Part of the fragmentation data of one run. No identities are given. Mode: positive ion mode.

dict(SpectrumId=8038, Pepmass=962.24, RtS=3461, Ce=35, mz_values=np.array([695.65,934.42,943.83,945.03]), intensity_values=np.array([100,67,40,21]))

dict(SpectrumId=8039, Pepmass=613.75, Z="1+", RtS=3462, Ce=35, mz_values=np.array([221.07,265.05,278.08,305.46,306.47,307.40,308.30,349.38,355.28,355.92,358.16,392.47,455.11,517.42,556.31,568.20,572.67,575.07,577.70,594.78,595.65,613.73]), intensity_values=np.array([15,31,15,44,22,100,46,37,15,16,17,18,25,16,14,37,32,64,33,81,24,32]))

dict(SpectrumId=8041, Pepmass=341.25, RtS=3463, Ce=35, mz_values=np.array([121.04,135.01,283.17,323.23]), intensity_values=np.array([4,5,6,100]))

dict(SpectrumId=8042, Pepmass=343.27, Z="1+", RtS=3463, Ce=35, mz_values=np.array([307.11,325.28]), intensity_values=np.array([5,100]))

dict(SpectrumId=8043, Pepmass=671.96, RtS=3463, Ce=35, mz_values=np.array([219.03,220.99,283.13,411.20,413.43,437.15,455.18,477.47,481.68,512.80,522.70,543.90,583.92,587.28,607.97,613.90,642.71,643.61,653.09,654.01,655.01,663.26]), intensity_values=np.array([28,24,30,23,31,24,88,22,29,75,50,35,42,22,62,73,29,60,100,39,31,52]))

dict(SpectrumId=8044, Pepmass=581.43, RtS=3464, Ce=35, mz_values=np.array([237.01,249.19,256.88,286.37,293.17,314.89,323.20,387.61,388.39,439.97,447.04,494.75,534.72,539.76,553.98,559.70,560.65,562.98,564.29,565.82,570.01,581.27]), intensity_values=np.array([10,11,6,6,9,11,6,16,13,15,6,14,9,5,5,16,35,100,31,9,17,8]))

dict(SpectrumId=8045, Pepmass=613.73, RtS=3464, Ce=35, mz_values=np.array([197.01,221.17,223.14,306.81,307.44,308.86,315.18,335.32,349.30,371.83,397.20,415.47,473.23,551.91,567.12,578.51,595.31,596.31,599.79,604.96,605.93,613.68]), intensity_values=np.array([17,33,15,56,67,36,19,16,49,19,27,100,50,14,19,33,99,40,24,21,21,20]))

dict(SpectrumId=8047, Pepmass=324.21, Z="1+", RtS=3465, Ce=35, mz_values=np.array([268.10]), intensity_values=np.array([100]))

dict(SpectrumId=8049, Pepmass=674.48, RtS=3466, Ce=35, mz_values=np.array([233.29,277.08,308.36,348.27,353.26,380.90,392.73,397.25,419.33,428.13,517.97,621.72,627.44,628.36,631.40,636.22,643.12,650.46,654.67,656.36,657.29,672.34]), intensity_values=np.array([5,6,6,7,5,11,4,7,11,8,6,7,10,20,15,10,20,11,7,42,100,4]))

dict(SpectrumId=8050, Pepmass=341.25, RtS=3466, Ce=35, mz_values=np.array([305.13,323.22]), intensity_values=np.array([4,100]))

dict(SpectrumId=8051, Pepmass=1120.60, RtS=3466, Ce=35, mz_values=np.array([554.85,583.06,666.37,778.21,779.05,790.54,858.05,878.16,890.14,919.80,989.96,1023.86,1031.36,1032.68,1042.74,1065.91,1090.02]), intensity_values=np.array([17,20,6,10,8,9,19,100,7,14,82,18,22,12,11,15,5]))

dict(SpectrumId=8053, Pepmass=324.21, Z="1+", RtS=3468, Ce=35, mz_values=np.array([268.12]), intensity_values=np.array([100]))

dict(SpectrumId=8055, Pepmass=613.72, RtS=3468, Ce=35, mz_values=np.array([221.19,267.09,299.29,306.16,307.26,381.88,405.41,425.38,455.34,473.33,495.31,518.01,525.31,535.89,554.45,567.60,569.12,574.36,580.98,595.59,596.38,613.53]), intensity_values=np.array([20,29,25,40,72,36,21,30,57,39,27,48,53,29,17,42,33,31,17,100,51,84]))

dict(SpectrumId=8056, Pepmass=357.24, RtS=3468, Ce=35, mz_values=np.array([245.15,316.04,321.27,339.22]), intensity_values=np.array([4,13,11,100]))

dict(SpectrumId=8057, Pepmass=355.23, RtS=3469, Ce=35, mz_values=np.array([243.29,267.13,309.42,313.75,319.32,327.14,331.68,337.24]), intensity_values=np.array([4,5,4,58,5,6,7,100]))

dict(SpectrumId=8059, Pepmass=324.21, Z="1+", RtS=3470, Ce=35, mz_values=np.array([268.09]), intensity_values=np.array([100]))

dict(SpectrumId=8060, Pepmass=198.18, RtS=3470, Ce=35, mz_values=np.array([66.92,68.90,70.88,78.94,80.82,82.85,85.95,92.94,94.91,96.89,99.91,106.95,109.07,110.94,113.99,120.96,125.06,127.98,135.00,139.03,156.08,180.13]), intensity_values=np.array([16,44,11,22,54,92,18,35,52,100,34,59,14,38,30,55,15,21,13,13,18,24]))

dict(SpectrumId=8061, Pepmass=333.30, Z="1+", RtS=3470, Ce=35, mz_values=np.array([116.92,139.03,140.91,174.96,176.85,181.01,192.97,198.86,256.45,273.25,279.23,287.20,289.10,291.33,294.61,298.03,302.63,305.07,314.56,315.17,316.11,333.38]), intensity_values=np.array([34,10,22,5,6,6,85,20,5,7,7,100,6,7,10,8,7,16,9,40,17,5]))

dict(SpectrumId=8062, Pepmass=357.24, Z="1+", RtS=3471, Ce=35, mz_values=np.array([245.17,315.90,321.19,338.61,339.23]), intensity_values=np.array([5,8,10,8,100]))

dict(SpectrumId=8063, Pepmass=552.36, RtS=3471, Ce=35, mz_values=np.array([176.96,184.22,212.01,225.42,256.18,277.15,300.88,325.89,338.49,352.33,385.26,433.36,438.28,506.81,507.44,511.43,516.23,530.94,533.92,534.92,535.55,544.77]), intensity_values=np.array([15,12,18,24,17,11,28,14,15,25,49,28,12,19,16,30,21,26,70,100,69,29]))

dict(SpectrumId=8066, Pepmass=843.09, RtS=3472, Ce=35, mz_values=np.array([623.39,697.86,774.49,783.14,787.26,797.95,800.10,806.58,817.38,821.02,824.17,825.44,843.12]), intensity_values=np.array([31,16,70,52,29,38,74,18,68,100,27,32,26]))

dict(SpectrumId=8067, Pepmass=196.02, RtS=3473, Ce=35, mz_values=np.array([109.01,119.14,133.98,135.97,137.96,139.02,149.38,150.22,151.88,153.79,154.89,161.12,173.09,175.41,178.02,184.28,186.85]), intensity_values=np.array([4,6,12,8,16,32,7,12,5,14,100,10,6,10,19,11,5]))

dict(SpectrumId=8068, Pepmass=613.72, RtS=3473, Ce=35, mz_values=np.array([172.99,285.02,305.50,307.20,308.40,309.32,349.23,396.40,397.25,406.18,415.27,447.94,455.29,473.61,487.47,520.61,553.47,555.24,559.63,567.64,585.09,596.60]), intensity_values=np.array([11,16,20,32,13,15,15,18,16,16,32,17,40,11,33,16,37,26,100,25,15,12]))

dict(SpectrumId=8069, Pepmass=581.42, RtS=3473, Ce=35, mz_values=np.array([186.98,287.19,329.10,337.17,353.70,364.82,396.65,432.68,447.72,449.57,465.89,467.42,507.51,522.78,537.36,550.35,552.28,563.08,564.01,565.91,568.65,572.85]), intensity_values=np.array([13,8,9,19,8,9,11,8,9,9,7,23,7,14,24,25,21,84,100,9,12,18]))

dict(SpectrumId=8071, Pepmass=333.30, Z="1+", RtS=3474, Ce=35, mz_values=np.array([116.95,130.95,139.14,140.75,151.05,175.06,193.07,198.50,227.10,245.28,251.15,256.95,261.10,270.39,273.23,279.18,287.15,291.83,304.91,315.00,316.16,333.07]), intensity_values=np.array([33,5,8,27,5,9,96,24,16,7,6,25,6,7,10,6,100,18,10,91,11,17]))

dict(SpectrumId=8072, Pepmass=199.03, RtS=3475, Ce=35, mz_values=np.array([68.88,71.90,80.92,82.94,83.92,85.86,92.90,94.91,96.99,99.85,106.93,111.03,113.96,120.98,124.89,128.07,134.93,156.11,157.97,163.08,180.14,180.97]), intensity_values=np.array([40,19,57,97,21,22,38,40,80,26,58,61,36,59,25,31,20,18,100,22,20,46]))

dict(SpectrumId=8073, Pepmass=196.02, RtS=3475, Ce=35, mz_values=np.array([88.92,109.06,111.99,133.91,137.85,139.02,152.08,154.34,154.94,161.01,163.97,167.00,175.31,178.02,178.98,184.14,187.06]), intensity_values=np.array([6,8,6,6,27,67,8,15,100,7,7,5,48,35,5,4,11]))

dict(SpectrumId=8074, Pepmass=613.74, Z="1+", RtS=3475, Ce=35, mz_values=np.array([265.14,305.52,307.39,309.36,349.33,356.31,367.19,379.52,397.06,413.33,415.18,455.18,478.77,516.34,517.05,567.50,569.94,577.53,588.79,595.00,595.82,604.23]), intensity_values=np.array([14,56,100,17,16,19,66,34,17,14,39,56,18,17,29,27,56,25,25,22,40,45]))

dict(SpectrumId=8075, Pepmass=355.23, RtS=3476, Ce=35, mz_values=np.array([184.98,243.21,282.43,313.81,319.15,327.23,331.75,336.66,337.27]), intensity_values=np.array([5,6,6,60,5,4,7,13,100]))

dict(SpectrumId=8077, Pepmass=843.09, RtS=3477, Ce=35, mz_values=np.array([255.80,358.92,642.84,658.67,711.97,732.61,762.33,769.64,794.51,824.26,825.87,827.66]), intensity_values=np.array([12,8,34,21,15,18,100,11,41,31,13,18]))

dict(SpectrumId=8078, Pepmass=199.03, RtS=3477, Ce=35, mz_values=np.array([66.85,68.89,70.92,71.91,80.93,82.87,85.88,92.94,94.90,96.94,97.93,99.94,106.87,110.91,113.97,121.01,124.98,127.96,157.87,163.08,180.40,181.12]), intensity_values=np.array([23,48,21,22,35,88,21,32,43,100,19,33,47,49,21,54,21,22,77,19,19,48]))

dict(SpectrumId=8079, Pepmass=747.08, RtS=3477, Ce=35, mz_values=np.array([288.04,315.48,361.35,411.20,455.35,519.05,587.47,589.22,613.58,630.87,638.77,700.37,701.15,706.72,708.64,713.27,715.10,728.70,729.59,746.69]), intensity_values=np.array([9,15,26,16,17,28,9,16,31,12,17,11,31,9,12,26,43,100,40,84]))

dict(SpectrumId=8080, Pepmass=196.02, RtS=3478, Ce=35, mz_values=np.array([89.96,138.01,139.02,154.74,175.33,178.03,179.10,184.35]), intensity_values=np.array([4,14,25,100,16,18,5,7]))

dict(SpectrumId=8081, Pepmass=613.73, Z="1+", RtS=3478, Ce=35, mz_values=np.array([221.03,305.90,306.50,307.26,308.48,309.28,397.28,415.17,443.58,455.13,456.32,491.56,527.22,541.92,549.18,567.30,568.30,576.61,577.21,595.29,596.17,605.20]), intensity_values=np.array([27,65,45,27,30,82,33,17,27,94,19,41,32,30,24,37,56,20,20,50,100,33]))

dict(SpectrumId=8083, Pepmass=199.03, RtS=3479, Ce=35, mz_values=np.array([68.85,70.89,80.89,82.84,83.87,85.97,92.93,94.99,96.98,97.89,99.90,107.00,110.98,114.03,121.00,124.93,127.99,135.01,157.81,162.98,180.38,181.13]), intensity_values=np.array([54,19,57,100,18,21,35,33,78,19,29,49,58,22,38,20,36,19,87,18,17,46]))

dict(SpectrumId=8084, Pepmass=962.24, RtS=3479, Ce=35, mz_values=np.array([926.19,934.76,936.36,943.71,961.85]), intensity_values=np.array([31,61,16,100,56]))

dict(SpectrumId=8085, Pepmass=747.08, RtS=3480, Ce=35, mz_values=np.array([265.23,289.28,339.42,376.36,455.24,497.14,529.30,543.99,579.46,587.43,588.36,660.74,670.31,703.67,710.58,719.71,726.32,729.07,729.87,734.24,734.86,736.55]), intensity_values=np.array([21,37,44,30,22,27,18,25,87,44,69,27,27,20,100,33,71,32,24,79,54,30]))

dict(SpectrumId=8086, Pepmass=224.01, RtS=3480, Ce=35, mz_values=np.array([182.82,200.79,206.11,207.06,208.09]), intensity_values=np.array([100,8,8,5,9]))

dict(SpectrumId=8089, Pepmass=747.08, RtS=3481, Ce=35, mz_values=np.array([281.01,301.07,309.17,396.99,415.13,422.99,441.18,449.99,483.34,492.71,515.39,543.37,547.56,587.24,605.58,661.60,701.28,702.30,708.07,710.75,728.31,747.01]), intensity_values=np.array([36,41,48,61,28,55,22,100,27,98,21,72,26,66,22,53,67,59,57,26,27,84]))

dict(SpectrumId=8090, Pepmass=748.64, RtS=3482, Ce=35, mz_values=np.array([485.78,517.83,679.96,689.48,701.04,702.81,705.81,708.53,712.63,720.90,722.83,729.58,731.32,745.68]), intensity_values=np.array([8,23,50,33,24,46,18,36,38,33,23,39,100,28]))

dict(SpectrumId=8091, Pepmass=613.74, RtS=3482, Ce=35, mz_values=np.array([305.52,306.55,307.23,335.98,349.37,350.86,359.76,365.19,397.25,439.80,461.32,481.37,499.40,525.13,533.15,567.50,570.61,578.13,579.58,595.21,596.31,613.70]), intensity_values=np.array([21,44,100,17,42,25,27,15,28,28,18,17,17,17,24,51,19,29,21,68,60,52]))

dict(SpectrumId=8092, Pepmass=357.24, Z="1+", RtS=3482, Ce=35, mz_values=np.array([323.35,338.77,341.22]), intensity_values=np.array([14,5,100]))

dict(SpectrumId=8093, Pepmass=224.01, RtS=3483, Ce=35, mz_values=np.array([182.92,200.81,206.07,206.97,208.08]), intensity_values=np.array([100,6,5,7,8]))

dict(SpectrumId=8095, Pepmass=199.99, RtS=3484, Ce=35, mz_values=np.array([158.26,158.94,182.09]), intensity_values=np.array([6,100,7]))

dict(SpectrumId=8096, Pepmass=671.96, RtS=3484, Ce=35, mz_values=np.array([194.98,201.20,219.10,265.06,371.21,431.34,455.18,497.89,499.37,503.46,513.22,525.31,598.08,608.30,623.62,625.52,635.45,650.15,651.41,654.09,655.34,671.73]), intensity_values=np.array([35,16,11,16,43,22,74,20,55,18,10,19,10,23,34,47,10,39,12,91,24,100]))

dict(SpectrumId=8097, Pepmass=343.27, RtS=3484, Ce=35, mz_values=np.array([302.00,307.16,325.20]), intensity_values=np.array([5,6,100]))

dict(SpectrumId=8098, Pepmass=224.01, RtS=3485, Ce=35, mz_values=np.array([182.90,200.79,206.03,207.12,208.11]), intensity_values=np.array([100,5,8,7,10]))

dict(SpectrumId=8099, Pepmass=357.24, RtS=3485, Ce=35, mz_values=np.array([315.79,321.20,339.20]), intensity_values=np.array([7,9,100]))

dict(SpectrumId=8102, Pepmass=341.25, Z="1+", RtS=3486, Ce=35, mz_values=np.array([134.96,283.15,323.17]), intensity_values=np.array([5,4,100]))

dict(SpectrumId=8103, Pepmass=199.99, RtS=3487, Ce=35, mz_values=np.array([82.83,95.98,96.84,158.80,182.02]), intensity_values=np.array([8,5,4,100,4]))

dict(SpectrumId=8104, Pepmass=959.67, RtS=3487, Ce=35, mz_values=np.array([845.88,924.60,927.05,941.32,943.27]), intensity_values=np.array([26,14,15,61,100]))

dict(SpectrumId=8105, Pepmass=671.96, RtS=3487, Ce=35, mz_values=np.array([265.05,309.38,315.23,323.92,431.27,444.14,454.83,528.39,551.43,557.42,567.33,576.17,625.74,626.89,634.24,634.92,648.17,653.33,654.28,655.13,655.84,662.19]), intensity_values=np.array([17,29,20,47,18,24,100,30,67,22,34,21,53,39,20,22,42,100,92,96,25,25]))

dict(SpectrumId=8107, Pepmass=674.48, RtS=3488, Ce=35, mz_values=np.array([336.76,402.33,433.81,451.55,511.22,520.40,526.91,582.36,584.13,595.29,612.38,616.54,628.87,638.14,638.83,647.32,652.94,656.26,657.41,659.65,674.86]), intensity_values=np.array([15,52,49,26,20,7,24,6,40,16,7,14,27,8,37,24,24,100,24,12,23]))

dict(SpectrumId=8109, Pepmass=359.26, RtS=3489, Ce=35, mz_values=np.array([251.01,261.07,313.08,318.10,323.27,341.11,341.97,343.99,350.03]), intensity_values=np.array([6,4,10,8,16,100,5,4,7]))

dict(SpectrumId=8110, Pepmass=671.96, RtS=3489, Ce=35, mz_values=np.array([250.30,309.22,323.35,350.68,386.58,414.20,455.16,463.07,484.39,531.15,564.04,575.60,622.07,625.74,628.53,630.96,636.20,640.22,648.94,653.49,654.38,671.96]), intensity_values=np.array([17,24,41,29,24,28,100,17,20,41,92,32,61,38,67,31,93,61,85,69,33,28]))

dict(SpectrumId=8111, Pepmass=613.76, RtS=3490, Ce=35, mz_values=np.array([221.08,223.37,268.94,305.40,307.27,308.34,309.07,313.63,349.54,418.81,455.07,473.21,525.61,550.20,567.03,584.26,590.62,591.70,595.56,596.58,599.99,613.71]), intensity_values=np.array([14,28,14,30,21,11,20,14,12,13,15,23,17,12,35,11,22,20,100,20,18,14]))

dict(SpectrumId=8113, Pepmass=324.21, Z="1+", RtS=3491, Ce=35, mz_values=np.array([268.11]), intensity_values=np.array([100]))

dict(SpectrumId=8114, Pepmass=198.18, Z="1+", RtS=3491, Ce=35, mz_values=np.array([66.87,68.82,70.87,71.94,78.88,80.88,82.90,85.86,92.90,94.91,96.91,99.89,106.88,110.97,113.96,121.02,124.12,124.98,128.09,134.92,156.14,180.05]), intensity_values=np.array([13,53,14,15,22,44,100,26,42,44,86,33,42,35,34,41,12,19,27,17,15,25]))

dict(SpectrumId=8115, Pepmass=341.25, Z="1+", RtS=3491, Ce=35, mz_values=np.array([307.18,325.22]), intensity_values=np.array([5,100]))

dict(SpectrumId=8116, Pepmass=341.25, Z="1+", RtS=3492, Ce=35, mz_values=np.array([148.95,247.29,323.18]), intensity_values=np.array([5,8,100]))

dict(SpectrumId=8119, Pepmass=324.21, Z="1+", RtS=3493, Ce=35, mz_values=np.array([268.09]), intensity_values=np.array([100]))

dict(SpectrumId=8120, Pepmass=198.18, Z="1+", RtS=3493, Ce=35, mz_values=np.array([66.81,68.93,71.88,78.88,80.94,82.84,85.97,92.89,94.88,96.91,99.99,106.99,109.04,110.96,113.94,121.03,124.09,125.02,128.01,156.04,163.06,180.09]), intensity_values=np.array([20,38,19,28,46,100,20,45,41,84,32,51,16,37,32,62,12,17,25,14,14,24]))

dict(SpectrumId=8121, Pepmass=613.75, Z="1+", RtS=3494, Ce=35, mz_values=np.array([271.38,305.50,306.33,307.46,349.26,361.21,369.22,415.32,454.97,455.63,480.36,515.36,567.11,569.27,570.86,572.92,582.14,595.12,595.78,602.63,605.32,613.41]), intensity_values=np.array([24,44,60,73,100,18,24,38,20,25,23,23,61,27,19,42,29,66,52,25,23,33]))

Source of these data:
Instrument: LTQ-FT (Thermo Fisher Scientific)
This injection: blank or medium control
Title: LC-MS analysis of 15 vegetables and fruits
